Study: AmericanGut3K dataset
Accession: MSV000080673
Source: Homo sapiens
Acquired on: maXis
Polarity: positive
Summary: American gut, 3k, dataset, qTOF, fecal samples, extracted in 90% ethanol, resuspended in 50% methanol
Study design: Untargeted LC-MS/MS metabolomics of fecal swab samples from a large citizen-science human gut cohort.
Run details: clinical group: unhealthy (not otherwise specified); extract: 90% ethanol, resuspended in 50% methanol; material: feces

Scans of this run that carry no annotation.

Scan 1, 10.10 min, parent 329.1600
**abundant** 90.976, 240.273, 207.126, 283.147
**less abundant** 122.983, 101.069, 158.966, 234.185, 162.905, 87.976, 230.194

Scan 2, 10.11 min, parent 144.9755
**abundant** 121.966
**less abundant** 131.961

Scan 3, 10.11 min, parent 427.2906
**abundant** 147.012, 90.968, 358.961, 95.085, 166.057, 362.926, 425.173, 159.118, 226.946, 134.019, 296.105, 358.892, 369.041, 387.980, 78.975, 281.025, 381.176, 233.024

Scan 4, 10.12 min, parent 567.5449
**abundant** 282.284, 265.245, 310.312, 185.152, 309.332, 565.341, 370.086, 564.397, 267.261
**less abundant** 137.054, 327.348, 83.051, 135.118, 565.527, 428.260, 99.113, 564.452, 97.102, 254.039, 289.043, 523.400, 109.096

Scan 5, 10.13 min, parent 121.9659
**abundant** 121.966
**low abundance** 121.069, 122.095

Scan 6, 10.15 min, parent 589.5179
**abundant** 587.553, 589.522
**less abundant** 587.506, 587.412, 305.242
**low abundance** 325.339, 420.990, 187.039, 87.038, 168.032, 175.134, 83.084, 518.986, 239.090, 256.162, 265.264, 478.956, 587.903, 181.089, 343.246, 543.368, 135.003

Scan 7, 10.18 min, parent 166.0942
**abundant** 166.097, 124.087
**less abundant** 148.089, 125.071
**low abundance** 123.081, 154.849, 151.008, 83.061, 85.035, 84.044, 126.074, 149.097, 147.090, 111.040

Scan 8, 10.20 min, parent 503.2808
**abundant** 503.284
**less abundant** 501.373, 457.278
**low abundance** 169.083, 447.467, 501.507, 440.323, 225.106, 305.298, 317.135, 357.224, 458.282, 146.059, 303.160, 91.981, 257.987, 294.985, 369.350, 432.978, 80.950, 247.127, 369.242

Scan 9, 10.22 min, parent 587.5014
**abundant** 587.506
**less abundant** 531.515, 585.289, 584.903, 417.912, 80.892, 496.982, 226.944, 553.700, 476.270, 419.143, 537.369, 570.497, 311.930, 390.846, 573.675, 565.893, 237.243, 292.970, 185.133, 264.263, 230.985

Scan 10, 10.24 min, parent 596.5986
**abundant** 596.602, 578.588
**less abundant** 579.593, 580.582, 256.268, 90.976, 310.303, 238.252
**low abundance** 396.995, 345.041, 81.069, 243.178, 284.298, 165.160, 561.584, 109.100, 389.329, 96.091, 115.084, 168.041, 237.229, 239.261

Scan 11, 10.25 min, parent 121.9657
**abundant** 121.965
**low abundance** 98.950

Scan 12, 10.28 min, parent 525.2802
**abundant** 522.590
**less abundant** 523.518, 205.127, 465.328, 383.658, 523.284, 264.285, 510.332, 177.118, 523.307, 467.248, 522.513, 132.982, 298.350, 121.097, 185.976, 240.098, 339.149, 162.993, 227.984, 458.946, 463.283

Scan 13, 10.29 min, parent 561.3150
**abundant** 559.378, 559.518
**less abundant** 515.326, 158.965
**low abundance** 163.000, 226.952, 254.047, 196.028, 80.946, 310.322, 559.283, 372.103, 559.445, 324.293, 381.980, 524.044, 167.981, 239.976, 420.973, 330.839, 519.043, 221.090

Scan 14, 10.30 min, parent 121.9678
**abundant** 121.966
**low abundance** 103.952

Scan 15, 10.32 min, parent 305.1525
**abundant** 305.155
**less abundant** 191.021
**low abundance** 212.238, 170.006, 113.062, 147.086, 236.987, 91.055, 166.070, 80.945, 109.006, 147.012, 303.184, 151.010, 215.993, 303.136, 160.084, 218.884

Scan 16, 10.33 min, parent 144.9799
**abundant** 121.966
**less abundant** 144.981, 131.961
**low abundance** 123.964

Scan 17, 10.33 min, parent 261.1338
**abundant** 261.130
**low abundance** 173.105, 145.100, 259.117, 204.077, 220.170

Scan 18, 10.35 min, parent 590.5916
**abundant** 587.558, 588.553, 590.586
**less abundant** 236.238, 587.493, 573.573, 588.387, 254.247, 250.250, 587.268, 207.058, 189.008, 151.122, 588.691
**low abundance** 353.257, 588.897, 310.304, 437.002, 528.482, 541.492, 586.442, 532.703

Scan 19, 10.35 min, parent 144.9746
**abundant** 121.966
**less abundant** 131.962
**low abundance** 123.962

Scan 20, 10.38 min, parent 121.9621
**abundant** 121.966
**low abundance** 120.102, 91.053, 103.955, 84.081

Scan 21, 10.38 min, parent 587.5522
**abundant** 587.545
**less abundant** 236.242, 252.264, 499.541, 522.451, 352.900, 283.259, 226.954, 353.239, 572.577, 585.905, 156.983, 281.914, 193.155, 461.037
**low abundance** 135.116, 265.269, 585.501, 415.955, 244.088, 317.283, 333.284

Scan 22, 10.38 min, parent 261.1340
**abundant** 90.979, 196.979, 206.114, 125.089, 245.159

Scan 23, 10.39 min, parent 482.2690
**abundant** 479.330
**less abundant** 480.553, 284.292, 282.279, 148.937, 353.145, 169.030, 416.971, 380.350, 464.476, 226.178, 272.272, 256.252, 265.275, 346.240, 425.084, 264.265, 465.429, 478.667, 239.145, 276.937, 371.345

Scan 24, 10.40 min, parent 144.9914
**abundant** 121.966
**less abundant** 131.962

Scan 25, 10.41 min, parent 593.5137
**abundant** 593.512
**less abundant** 236.238, 591.408, 591.958, 169.030, 590.588, 365.198
**low abundance** 527.181, 590.059, 157.938, 579.016, 591.525, 258.891, 310.312, 327.231, 158.969, 392.229, 525.284, 550.991, 591.369, 135.114, 590.707

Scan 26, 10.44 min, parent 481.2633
**abundant** 481.263
**less abundant** 479.328, 479.254, 264.269, 478.501, 479.215
**low abundance** 255.286, 365.957, 200.203, 222.146, 343.218, 288.942, 212.238, 208.134, 256.820, 265.276, 479.181, 214.999, 124.940, 242.281, 344.036, 359.223

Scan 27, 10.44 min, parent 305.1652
**abundant** 168.041, 151.009, 113.059, 211.995, 208.171, 212.240, 303.114
**less abundant** 286.115, 91.056, 104.008

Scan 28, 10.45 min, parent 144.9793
**abundant** 121.966
**less abundant** 144.981, 131.961

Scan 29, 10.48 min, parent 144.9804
**abundant** 121.966
**less abundant** 144.982, 131.961
**low abundance** 123.964

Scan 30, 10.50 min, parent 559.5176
**abundant** 559.521
**low abundance** 124.086, 288.958, 556.975, 515.311, 509.905, 557.387, 262.175, 457.272, 226.947, 227.039, 175.041, 556.493, 203.131, 202.018, 455.202, 145.086, 259.951, 226.963, 352.983, 557.519, 87.043
